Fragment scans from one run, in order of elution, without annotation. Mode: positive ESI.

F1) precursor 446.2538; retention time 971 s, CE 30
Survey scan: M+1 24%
m/z: 85.9854 107.9670 216.2077 229.0065
int: 71 100 90 85

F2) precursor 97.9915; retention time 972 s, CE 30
m/z: 56.9426 56.9651 72.9373 77.9990 79.0545 81.0706 87.0045
int: 28 100 16 19 21 94 36

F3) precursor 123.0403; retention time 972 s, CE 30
m/z: 63.0770 81.0704 95.0495
int: 39 94 100

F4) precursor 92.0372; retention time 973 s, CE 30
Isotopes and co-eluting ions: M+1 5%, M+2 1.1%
m/z: 52.0186 65.0261 89.0025 92.0373
int: 100 11 20 13

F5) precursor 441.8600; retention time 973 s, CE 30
m/z: 81.0701 95.0856 107.9669 165.0919 192.9459 211.0701
int: 4 4 100 6 4 6

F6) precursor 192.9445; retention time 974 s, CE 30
m/z: 95.0854 107.9669 109.1010 133.1015 135.1169 137.0967 151.9498 175.1478
int: 3 100 4 3 4 4 3 6

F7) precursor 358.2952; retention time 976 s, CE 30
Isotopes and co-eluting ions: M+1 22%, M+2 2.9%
m/z: 74.6442 79.4144 89.5556 105.9150 107.9665 125.6104
int: 67 83 82 100 77 96

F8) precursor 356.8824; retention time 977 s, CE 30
m/z: 95.0860 107.9669 121.1013 147.1158 213.0954 228.9935
int: 3 100 3 3 4 3

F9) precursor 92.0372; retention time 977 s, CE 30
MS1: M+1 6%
m/z: 52.0186 65.0262 89.0021 92.0372
int: 100 8 19 13

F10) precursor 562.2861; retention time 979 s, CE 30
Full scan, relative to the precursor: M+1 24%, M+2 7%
m/z: 75.9795 99.9851 102.8570 107.9667 131.9192 179.1404 211.0282 562.2830
int: 28 26 25 62 26 28 32 100

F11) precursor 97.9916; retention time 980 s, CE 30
m/z: 56.9424 56.9651 72.9372 77.9991 81.0705 87.0043
int: 24 100 20 26 84 31

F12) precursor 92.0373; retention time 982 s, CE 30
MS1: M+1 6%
m/z: 52.0186 65.0260 89.0023 92.0372
int: 100 11 21 9

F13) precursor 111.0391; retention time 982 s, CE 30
m/z: 50.9295 50.9349 51.9434 69.0334 69.0698 70.0651 78.9992 88.0047 97.0096 107.0451
int: 4 3 4 4 4 11 20 100 16 4

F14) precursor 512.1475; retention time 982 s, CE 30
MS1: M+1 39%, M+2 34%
m/z: 92.9175 107.9666 137.9787 225.7651 249.1526 357.0486 415.0355 431.0675
int: 70 96 71 67 84 83 82 100

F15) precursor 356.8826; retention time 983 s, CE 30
m/z: 73.0469 81.0702 91.0577 95.0857 107.9669 109.1014 119.9351 135.1172 147.1171 149.1329 163.1482 201.1641 227.8359 285.0138 286.0113 287.0075
int: 18 3 9 3 100 4 3 4 3 3 3 5 3 3 3 13

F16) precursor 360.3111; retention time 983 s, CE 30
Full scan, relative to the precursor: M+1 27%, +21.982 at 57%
m/z: 50.4465 73.5916 77.6949 122.2659 152.4624 320.4148
int: 92 85 89 97 91 100

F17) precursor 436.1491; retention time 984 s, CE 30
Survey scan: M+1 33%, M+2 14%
m/z: 88.9507 107.9669 338.2763 355.0708
int: 28 100 32 60

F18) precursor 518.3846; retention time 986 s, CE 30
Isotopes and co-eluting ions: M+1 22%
m/z: 63.9662 141.0212 213.7672 259.2621
int: 93 100 98 93

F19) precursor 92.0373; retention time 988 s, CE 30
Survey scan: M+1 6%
m/z: 52.0186 65.0261 65.9565 79.9969 89.0024 92.0375
int: 100 9 6 6 25 14

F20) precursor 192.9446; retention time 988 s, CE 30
m/z: 95.0856 107.9669 109.1010 135.1161 137.0959 151.9498 175.1485
int: 2 100 2 2 6 3 4

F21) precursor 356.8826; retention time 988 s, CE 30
m/z: 73.0472 107.9669 167.1133 224.1581 287.0064 310.6665 340.9443
int: 4 100 3 4 3 3 3

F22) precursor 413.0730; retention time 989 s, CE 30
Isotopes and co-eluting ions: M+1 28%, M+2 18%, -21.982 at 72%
m/z: 92.0234 107.9667 220.2038 315.3155 329.3694 387.8964 413.0734
int: 8 10 11 9 9 12 100

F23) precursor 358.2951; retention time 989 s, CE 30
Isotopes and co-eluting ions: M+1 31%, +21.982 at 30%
m/z: 66.0681 229.8564 253.7314 340.2822
int: 79 86 93 100

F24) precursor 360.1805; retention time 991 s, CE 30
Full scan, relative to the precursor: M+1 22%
m/z: 75.1741 77.3146 85.7631 107.9670 157.8129 213.6086 272.8590
int: 64 78 62 100 73 74 64

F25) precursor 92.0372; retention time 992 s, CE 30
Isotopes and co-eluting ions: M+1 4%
m/z: 52.0186 56.7223 60.6295 71.6663 89.0023 92.0372
int: 100 6 7 6 26 16

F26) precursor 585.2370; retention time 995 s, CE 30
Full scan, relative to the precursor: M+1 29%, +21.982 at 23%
m/z: 107.9669 144.0479 415.2806 437.2643 500.2592 522.2417 533.1484
int: 90 6 24 98 100 73 6

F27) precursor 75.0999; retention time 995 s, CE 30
m/z: 63.0229 72.0277 75.0999
int: 2 2 100

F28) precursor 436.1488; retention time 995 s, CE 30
m/z: 92.0811 124.9940 132.9475 162.8974 355.0710 413.2388
int: 30 28 30 30 100 51

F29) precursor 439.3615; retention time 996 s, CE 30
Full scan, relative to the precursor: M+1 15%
m/z: 58.5143 76.3432 101.4162 190.1360 299.3757 303.4960 308.5005 321.1498
int: 75 69 93 79 92 100 89 90

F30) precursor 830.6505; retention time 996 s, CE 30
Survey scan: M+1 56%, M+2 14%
m/z: 59.8552 70.0693 71.4129 96.0462 209.7186 209.7369 303.4907 438.3588
int: 51 53 49 52 85 60 67 100

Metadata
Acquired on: Thermo Q Exactive Orbitrap
Preparation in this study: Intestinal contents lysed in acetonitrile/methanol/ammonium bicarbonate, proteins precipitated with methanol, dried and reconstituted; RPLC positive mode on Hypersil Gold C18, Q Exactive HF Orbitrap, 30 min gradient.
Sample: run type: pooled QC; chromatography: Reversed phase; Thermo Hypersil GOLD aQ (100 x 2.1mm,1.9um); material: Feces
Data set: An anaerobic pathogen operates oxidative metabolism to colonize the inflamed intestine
